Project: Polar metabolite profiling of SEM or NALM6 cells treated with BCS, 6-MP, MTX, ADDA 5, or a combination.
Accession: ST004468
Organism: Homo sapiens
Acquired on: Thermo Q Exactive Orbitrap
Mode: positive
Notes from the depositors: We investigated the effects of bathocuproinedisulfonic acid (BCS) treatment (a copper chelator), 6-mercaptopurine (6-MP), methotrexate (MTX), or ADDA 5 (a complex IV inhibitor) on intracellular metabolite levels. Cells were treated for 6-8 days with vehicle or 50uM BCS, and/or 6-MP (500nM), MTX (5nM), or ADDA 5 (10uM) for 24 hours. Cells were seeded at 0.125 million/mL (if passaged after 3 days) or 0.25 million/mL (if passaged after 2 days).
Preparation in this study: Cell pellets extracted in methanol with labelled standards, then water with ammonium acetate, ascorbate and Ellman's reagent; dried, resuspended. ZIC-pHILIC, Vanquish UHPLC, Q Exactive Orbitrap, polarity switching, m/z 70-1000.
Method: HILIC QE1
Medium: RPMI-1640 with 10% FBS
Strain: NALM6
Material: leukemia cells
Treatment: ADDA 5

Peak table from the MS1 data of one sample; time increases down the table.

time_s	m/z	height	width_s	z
362	408.971	2.2e5	27	-
362	124.094	1.9e5	11	-
362	503.230	1.5e5	45	-
362	173.164	1.0e5	10	-
362	213.159	9.1e4	39	-
362	139.086	8.3e4	32	-
362	129.065	7.5e4	11	-
362	416.001	6.9e4	10	-
362	471.269	6.2e4	11	-
363	116.066	3.1e5	11	-
363	124.124	2.7e5	13	-
363	125.093	1.6e5	13	-
363	139.988	9.5e4	16	-
363	723.512	7.7e4	14	-
363	173.201	6.9e4	11	-
363	91.723	4.9e4	8	-
365	439.224	1.2e5	74	-
365	320.078	1.0e5	14	-
365	778.514	5.5e4	10	-
365	169.977	5.2e4	10	-
367	518.256	6.8e5	77	1
367	440.943	4.2e5	69	-
367	370.167	2.6e5	117	-
367	228.086	2.0e5	26	-
367	199.039	9.7e4	21	-
367	363.139	8.3e4	18	-
367	167.048	8.3e4	18	-
367	196.003	8.0e4	10	-
367	181.014	5.9e4	16	-
368	197.000	6.1e5	16	-
368	165.051	5.7e5	26	-
368	181.028	5.1e5	35	-
368	116.075	4.0e5	34	-
368	75.075	3.2e5	32	-
368	116.067	2.7e5	26	-
368	121.081	2.6e5	32	-
368	222.055	1.5e5	13	-
368	120.070	1.5e5	14	-
368	200.996	1.4e5	23	-
368	140.002	1.3e5	34	-
368	116.062	1.0e5	14	-
368	174.997	8.8e4	23	-
368	154.990	8.4e4	26	-
368	858.894	8.0e4	21	-
368	155.974	7.5e4	21	-
368	118.077	7.0e4	18	-
368	158.081	5.1e4	8	-
370	199.001	3.6e5	21	-
370	176.139	1.8e5	18	-
370	183.061	1.3e5	16	-
370	456.916	1.2e5	21	-
370	199.999	1.1e5	18	-
370	146.165	1.1e5	18	-
370	305.141	1.1e5	64	-
370	204.995	1.0e5	11	-
370	167.154	8.6e4	26	-
370	206.077	8.6e4	16	-
371	230.186	2.7e5	11	-
371	141.138	1.3e5	14	-
373	116.076	2.6e5	21	-
373	116.065	1.8e5	32	-
375	84.044	7.3e5	34	-
375	289.102	6.7e5	14	-
375	287.087	4.3e5	53	-
375	361.123	4.3e5	11	-
375	452.075	4.2e5	11	-
375	248.112	4.2e5	13	-
375	103.039	4.1e5	22	-
375	387.103	4.0e5	14	-
375	261.144	4.0e5	11	-
375	325.064	3.5e5	11	-
375	524.042	3.5e5	10	-
375	344.108	3.4e5	11	-
375	286.103	3.4e5	11	-
375	358.124	3.0e5	13	-
375	328.063	2.7e5	10	-
375	415.097	2.5e5	13	-
375	214.032	2.4e5	14	-
375	186.039	2.2e5	14	-
375	242.113	2.1e5	14	-
375	350.002	2.1e5	11	-
375	331.113	2.1e5	35	-
375	425.140	2.0e5	8	-
375	371.054	2.0e5	10	-
375	424.080	2.0e5	11	-
375	297.069	1.6e5	18	-
375	385.087	1.6e5	14	-
375	385.069	1.5e5	8	-
375	157.170	1.4e5	18	-
375	244.093	1.4e5	13	-
375	184.006	1.3e5	13	-
375	258.108	1.2e5	10	-
375	179.081	1.1e5	8	-
376	259.092	6.0e5	26	-
376	199.071	4.7e5	16	-
376	228.050	3.5e5	18	-
376	377.118	3.2e5	16	-
376	317.097	3.2e5	61	-
376	272.076	3.0e5	27	-
376	289.055	2.9e5	26	-
376	438.124	2.7e5	13	-
376	143.045	2.5e5	16	-
376	187.107	2.5e5	11	-
376	640.035	2.3e5	6	-
376	217.118	2.2e5	18	-
376	233.065	2.2e5	18	-
376	181.060	2.0e5	16	-
376	396.085	1.8e5	10	-
376	137.034	1.6e5	13	-
376	341.097	1.6e5	22	-
376	414.096	1.5e5	10	-
376	146.081	1.4e5	31	-
376	423.048	1.4e5	10	-
376	188.091	1.3e5	18	-
376	121.062	1.3e5	10	-
376	315.118	1.3e5	11	-
376	211.053	1.3e5	10	-
376	298.053	1.3e5	6	-
376	378.103	1.2e5	18	-
376	434.128	1.2e5	10	-
376	166.061	1.1e5	11	-
376	112.087	9.9e4	13	-
376	228.097	9.6e4	10	-
378	230.065	5.6e5	61	-
378	169.060	4.6e5	19	-
378	277.102	4.4e5	18	-
378	201.050	3.8e5	42	-
378	347.108	3.7e5	21	-
378	116.074	3.7e5	32	-
378	229.154	3.3e5	21	-
378	433.108	3.1e5	13	-
378	117.067	2.4e5	22	-
378	302.086	2.4e5	21	-
378	341.047	2.2e5	16	-
378	121.039	2.2e5	18	-
378	384.152	2.0e5	10	-
378	299.087	2.0e5	32	-
378	273.107	2.0e5	26	-
378	85.028	1.9e5	24	-
378	403.097	1.9e5	24	-
378	390.120	1.8e5	19	-
378	419.129	1.8e5	18	-
378	512.096	1.7e5	18	-
378	542.107	1.6e5	11	-
378	241.117	1.6e5	31	-
378	443.075	1.4e5	11	-
378	367.005	1.4e5	13	-
378	285.071	1.4e5	11	-
378	332.097	1.4e5	18	-
378	317.048	1.4e5	13	-
378	146.117	1.3e5	8	-
378	345.092	1.3e5	50	-
378	227.102	1.2e5	19	-
378	542.959	1.2e5	8	-
378	124.063	1.2e5	11	-
378	345.129	1.2e5	11	-
378	303.118	1.1e5	13	-
379	109.039	5.3e5	10	-
379	324.039	2.5e5	16	-
379	241.081	2.3e5	26	-
379	379.106	1.8e5	14	-
379	572.117	1.7e5	19	-
379	179.063	1.7e5	307	-
379	375.103	1.6e5	14	-
379	451.101	1.5e5	11	-
379	151.050	1.5e5	29	-
379	399.102	1.5e5	13	-
379	269.076	1.5e5	30	-
379	411.049	1.4e5	10	-
379	482.086	1.3e5	10	-
379	182.044	1.3e5	24	-
379	215.055	1.3e5	29	-
379	438.060	1.3e5	8	-
379	405.113	1.2e5	10	-
379	231.061	1.2e5	16	-
379	224.103	1.1e5	13	-
379	302.098	1.1e5	11	-
379	225.087	1.0e5	40	-
379	224.055	9.4e4	10	-
381	124.080	4.4e5	10	-
381	248.095	4.0e5	18	-
381	227.066	2.5e5	29	-
381	144.096	2.3e5	18	-
383	221.113	3.2e5	45	-
383	161.092	3.0e5	19	-
383	156.065	2.7e5	30	-
383	215.102	1.6e5	63	-
383	255.097	1.6e5	16	-
384	126.087	1.2e5	14	-
386	211.071	3.3e5	21	-
386	200.055	2.0e5	34	-
386	198.088	2.0e5	18	-
386	197.092	1.2e5	30	-
387	130.067	7.0e5	18	-
387	206.102	6.7e5	21	-
387	261.060	6.5e5	19	-
387	174.076	6.3e5	26	-
387	156.074	5.9e5	18	-
387	786.600	5.4e5	50	-
387	127.076	5.4e5	16	-
